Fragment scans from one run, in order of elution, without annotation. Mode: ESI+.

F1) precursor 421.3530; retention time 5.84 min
above 30% of base peak:
133.0858
5-30%:
151.0966, 177.1121, 195.1227, 239.1489
below 5%:
111.1170, 163.0518

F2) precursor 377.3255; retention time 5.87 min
above 30% of base peak:
133.0858, 195.1224
5-30%:
107.0705, 151.0965, 177.1118
below 5%:
354.2026

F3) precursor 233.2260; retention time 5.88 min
above 30% of base peak:
121.1013, 135.1167, 149.1325, 233.2260
5-30%:
107.0858, 109.1013, 123.1169, 137.1324, 151.1480, 163.1479, 177.1630, 187.1114
below 5%:
165.1635

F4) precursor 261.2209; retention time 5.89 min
above 30% of base peak:
243.2103, 261.2208
5-30%:
105.0701, 107.0858, 109.1014, 119.0855, 121.1012, 123.1171, 131.0855, 133.1011, 135.1167, 137.1323, 145.1011, 147.1167, 149.0230, 149.0959, 149.1324, 151.1480, 159.1165, 161.1322, 163.1115, 163.1480, 173.1323, 175.1477, 177.1270, 177.1635, 187.1479, 233.2256

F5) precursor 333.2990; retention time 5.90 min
above 30% of base peak:
133.0859, 151.0963
5-30%:
107.0705

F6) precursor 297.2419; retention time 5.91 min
above 30% of base peak:
107.0857, 109.1014, 121.1012, 135.1168, 149.1323, 167.1427, 233.2261
5-30%:
123.1168, 137.1323, 139.0745, 151.1479, 163.1482, 169.1222, 177.1632, 183.1381, 243.2102, 261.2209
below 5%:
133.1010, 251.2371, 279.2297

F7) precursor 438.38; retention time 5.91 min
above 30% of base peak:
133.0858
5-30%:
151.0963, 177.1119, 195.1223, 239.1484
below 5%:
111.1170

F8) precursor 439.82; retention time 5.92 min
above 30% of base peak:
133.0858
5-30%:
134.0890, 177.1119, 239.1484, 240.1517
below 5%:
102.0679, 131.0701, 151.0966

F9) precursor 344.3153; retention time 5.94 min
above 30% of base peak:
266.2838, 284.2942, 308.2941, 326.3047
5-30%:
109.1014, 123.1167, 254.2839
below 5%:
102.0554

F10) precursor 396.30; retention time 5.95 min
above 30% of base peak:
133.0858
5-30%:
102.0678, 124.0808, 134.0891, 177.1118, 197.1274
below 5%:
131.0703, 135.0905, 195.1225, 196.1258, 230.1533

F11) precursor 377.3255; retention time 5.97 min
above 30% of base peak:
133.0858, 195.1225
5-30%:
107.0705, 151.0963, 177.1118

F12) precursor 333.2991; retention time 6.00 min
above 30% of base peak:
133.0859, 151.0963
5-30%:
107.0706

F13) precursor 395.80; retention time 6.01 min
above 30% of base peak:
133.0859
5-30%:
102.0679, 124.0808, 134.0894, 151.0961, 177.1120, 195.1226, 196.1262
below 5%:
107.0706

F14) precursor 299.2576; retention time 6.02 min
above 30% of base peak:
107.0858, 109.1014, 123.1169, 141.1272
5-30%:
105.0701, 111.1170, 119.0855, 121.1013, 125.0963, 125.1325, 127.1118, 133.1012, 135.1168, 137.0959, 137.1324, 147.1168, 149.1322, 151.1116, 151.1480, 161.1324, 163.1480, 165.1273, 175.1483, 193.1577, 235.2419, 245.2260, 253.2525, 263.2360

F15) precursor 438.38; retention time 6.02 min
above 30% of base peak:
133.0858
5-30%:
151.0963, 177.1121, 195.1225, 239.1486

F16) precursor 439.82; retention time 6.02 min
above 30% of base peak:
133.0859
5-30%:
102.0679, 134.0892, 151.0969, 177.1117, 239.1484, 240.1522
below 5%:
178.1161

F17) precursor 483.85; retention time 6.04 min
above 30% of base peak:
133.0858
5-30%:
102.0679, 134.0892, 177.1120, 178.1152, 283.1745, 284.1790
below 5%:
117.0912

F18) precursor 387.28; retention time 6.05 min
above 30% of base peak:
133.0858
5-30%:
102.0678, 124.0805, 177.1122, 247.0484, 259.1211, 321.1227
below 5%:
277.1323

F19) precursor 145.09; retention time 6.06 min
above 30% of base peak:
121.9663, 122.0193
5-30%:
103.9559

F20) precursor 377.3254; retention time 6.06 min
above 30% of base peak:
133.0858, 195.1224
5-30%:
107.0706, 151.0964, 177.1125

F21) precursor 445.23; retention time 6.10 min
above 30% of base peak:
259.0337, 315.0961, 389.1692, 445.2324
5-30%:
177.0285, 179.0676, 287.1012, 333.1067, 343.1638, 371.1587
below 5%:
277.0437, 289.1167, 345.1794

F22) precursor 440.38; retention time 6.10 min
above 30% of base peak:
133.0859, 134.0892, 180.9894
5-30%:
102.0678, 124.0807, 135.0903, 152.9946, 162.9789, 177.1120, 178.1153, 237.0519, 239.1486, 240.1517, 241.1537
below 5%:
117.0911, 151.0966, 179.1169, 230.1528, 252.1662

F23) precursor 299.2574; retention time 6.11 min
above 30% of base peak:
107.0857, 109.1014, 111.1170, 119.0855, 121.1013, 123.1169, 133.1011, 135.1168, 147.1166, 149.1323, 151.1116, 155.1427, 161.1322, 163.1478, 175.1480, 245.2260, 263.2366
5-30%:
105.0702, 137.0959, 137.1323, 139.1116, 141.1270, 151.1487, 165.1271, 165.1640, 179.1433, 189.1634, 193.1586

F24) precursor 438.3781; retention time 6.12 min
above 30% of base peak:
133.0859
5-30%:
151.0964, 177.1120, 195.1224, 239.1485

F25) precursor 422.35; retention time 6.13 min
above 30% of base peak:
133.0859, 134.0893
5-30%:
177.1119, 178.1153, 239.1487
below 5%:
151.0964, 180.9893, 195.1227, 240.1517

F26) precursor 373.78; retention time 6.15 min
above 30% of base peak:
133.0860
5-30%:
102.0679, 124.0807, 174.9685, 177.1123, 204.1818, 234.9910, 345.2312
below 5%:
109.1013, 121.1014, 208.1403

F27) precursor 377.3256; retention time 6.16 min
above 30% of base peak:
133.0859, 195.1225
5-30%:
107.0706, 151.0962, 177.1116

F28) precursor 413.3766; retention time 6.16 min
above 30% of base peak:
159.1167, 395.3668
5-30%:
105.0702, 107.0858, 109.1014, 111.1170, 119.0856, 121.1013, 123.1169, 133.1011, 135.1167, 145.1010, 147.1166, 149.1323, 161.1323, 163.1478, 173.1323, 175.1479, 177.1271, 187.1480, 199.1479, 201.1634, 213.1636, 215.1790, 227.1791, 241.1948, 255.2101, 413.3778

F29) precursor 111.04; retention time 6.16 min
above 30% of base peak:
106.0150

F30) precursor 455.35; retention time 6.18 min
above 30% of base peak:
189.1635, 207.1741, 229.1584, 233.1532, 437.3407, 455.3513
5-30%:
133.0858, 133.1008, 215.1428, 231.1741, 247.1688, 419.3305
below 5%:
119.0855, 135.1167, 163.1482

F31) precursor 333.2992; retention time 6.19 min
above 30% of base peak:
133.0859, 151.0963
5-30%:
107.0704

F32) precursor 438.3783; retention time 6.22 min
above 30% of base peak:
133.0859
5-30%:
151.0963, 177.1120, 195.1223, 239.1486

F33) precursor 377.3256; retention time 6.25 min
above 30% of base peak:
133.0858, 195.1228
5-30%:
107.0704, 151.0961, 177.1119

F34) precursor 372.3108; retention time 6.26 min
above 30% of base peak:
107.0858, 109.1014, 121.1013, 123.1169, 133.1010, 135.1167, 137.1325, 149.1325, 161.1322, 163.1478, 175.1480, 245.2261, 263.2366, 337.2735
5-30%:
105.0701, 111.1171, 119.0856, 133.0855, 137.0959, 147.1166, 151.1481, 165.1638, 177.1637, 179.1789, 189.1635, 203.1787, 286.0095, 354.2678

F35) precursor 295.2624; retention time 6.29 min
above 30% of base peak:
107.0858, 109.1014, 119.0856, 121.1013, 123.1169, 133.1011, 135.1167, 147.1167, 149.1324, 161.1323, 175.1480, 245.2260, 263.2365
5-30%:
105.0702, 111.0807, 111.1171, 125.0961, 137.0960, 137.1325, 151.1116, 151.1481, 163.1479, 165.1272, 165.1633, 167.1431, 179.1431, 189.1636, 221.2260

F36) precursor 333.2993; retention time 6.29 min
above 30% of base peak:
133.0858, 151.0963
5-30%:
107.0707, 150.0629
below 5%:
149.0596

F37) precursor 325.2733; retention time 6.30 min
above 30% of base peak:
109.1015, 123.1169, 307.2624, 325.2708
5-30%:
105.0701, 107.0859, 119.0859, 121.1012, 131.0856, 133.1012, 135.1168, 137.1325, 141.1277, 145.1006, 147.1167, 149.1324, 151.1479, 153.1270, 159.1168, 161.1324, 163.1113, 163.1481, 173.1325, 181.1585, 183.1385, 187.1478, 279.2676, 289.2526

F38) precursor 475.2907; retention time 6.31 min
above 30% of base peak:
141.0180, 159.0287, 169.0129, 187.0235
5-30%:
123.0077, 215.0183
below 5%:
225.0752, 243.0857

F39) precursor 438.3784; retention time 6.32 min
above 30% of base peak:
133.0859
5-30%:
151.0963, 177.1120, 195.1224, 239.1485

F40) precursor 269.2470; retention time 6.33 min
above 30% of base peak:
107.0858, 109.1014, 111.1170, 121.1013, 123.1169, 135.1168, 149.1323, 163.1479, 219.2103, 237.2205
5-30%:
111.0805, 125.0961, 125.1321, 137.1323, 139.1118, 153.1273, 167.1426, 177.1641, 233.2259

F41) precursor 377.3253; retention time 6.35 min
above 30% of base peak:
133.0858, 195.1223
5-30%:
107.0702, 151.0962, 157.1010, 159.1167, 177.1122

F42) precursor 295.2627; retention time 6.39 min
above 30% of base peak:
109.1014, 119.0856, 121.1012, 123.1169, 133.1011, 135.1167, 147.1166, 149.1323, 161.1322, 163.1480, 175.1479, 245.2259, 263.2366
5-30%:
105.0701, 107.0858, 111.0805, 111.1170, 125.0959, 137.0960, 137.1323, 151.1116, 151.1476, 165.1273, 179.1426, 179.1786, 189.1635, 219.2102, 221.2257

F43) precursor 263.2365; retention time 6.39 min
above 30% of base peak:
109.1013, 121.1013, 133.1010, 161.1322, 245.2259, 263.2364
5-30%:
105.0701, 107.0858, 111.0806, 119.0856, 123.1168, 135.1168, 137.0961, 137.1323, 141.1273, 147.1165, 149.1325, 151.1477, 163.1480, 165.1638, 175.1479, 177.1638, 179.1792, 189.1639, 217.1939, 219.2105
below 5%:
127.1115, 151.1117

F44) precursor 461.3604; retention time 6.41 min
above 30% of base peak:
153.0908
5-30%:
107.0857, 109.0650, 109.1016, 135.1170, 179.1065, 275.2736, 415.3572, 425.3442, 443.3524
below 5%:
121.1014, 123.1168, 125.0959, 133.1010, 163.1481

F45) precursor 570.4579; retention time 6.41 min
above 30% of base peak:
133.0858
5-30%:
177.1120

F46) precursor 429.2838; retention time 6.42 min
above 30% of base peak:
179.0700, 197.0805, 225.0753
5-30%:
125.0961, 151.0751, 207.0647
below 5%:
107.0857, 135.0802

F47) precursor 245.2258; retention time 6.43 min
above 30% of base peak:
133.1010, 245.2259
5-30%:
105.0701, 107.0857, 109.1013, 119.0855, 121.1012, 123.1170, 135.1167, 137.1322, 147.1166, 149.1322, 161.1322, 163.1478, 175.1476, 189.1636
below 5%:
151.1472, 177.1632, 203.1790, 217.1948

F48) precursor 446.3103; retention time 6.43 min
above 30% of base peak:
197.0805, 225.0753
5-30%:
125.0961, 151.0751, 179.0699, 207.0645, 253.1430
below 5%:
243.0872

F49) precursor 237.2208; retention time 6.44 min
above 30% of base peak:
107.0857, 109.1014, 121.1012, 123.1168, 135.1167, 149.1322, 219.2103, 237.2208
5-30%:
111.0802, 111.1171, 125.0962, 137.1325, 139.1120, 151.1480, 163.1479, 177.1634

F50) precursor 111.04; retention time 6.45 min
above 30% of base peak:
100.7397, 105.6166

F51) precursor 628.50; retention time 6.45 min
above 30% of base peak:
133.0858
5-30%:
103.0757, 117.0910, 177.1120
below 5%:
131.0701

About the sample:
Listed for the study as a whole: Homo sapiens, Felis catus
Instrument: qExactive
Study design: Swab samples from skin, mouth, stool, fermented foods and household surfaces were collected from people who ferment foods at home, to study the chemical ecology of home food fermentation. Samples were analysed by untargeted LC-MS/MS within 48 hours of collection.
Method: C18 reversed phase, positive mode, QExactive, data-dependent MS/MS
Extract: 70% methanol swab extract
Title: Fermentation Festival Samples GNPS
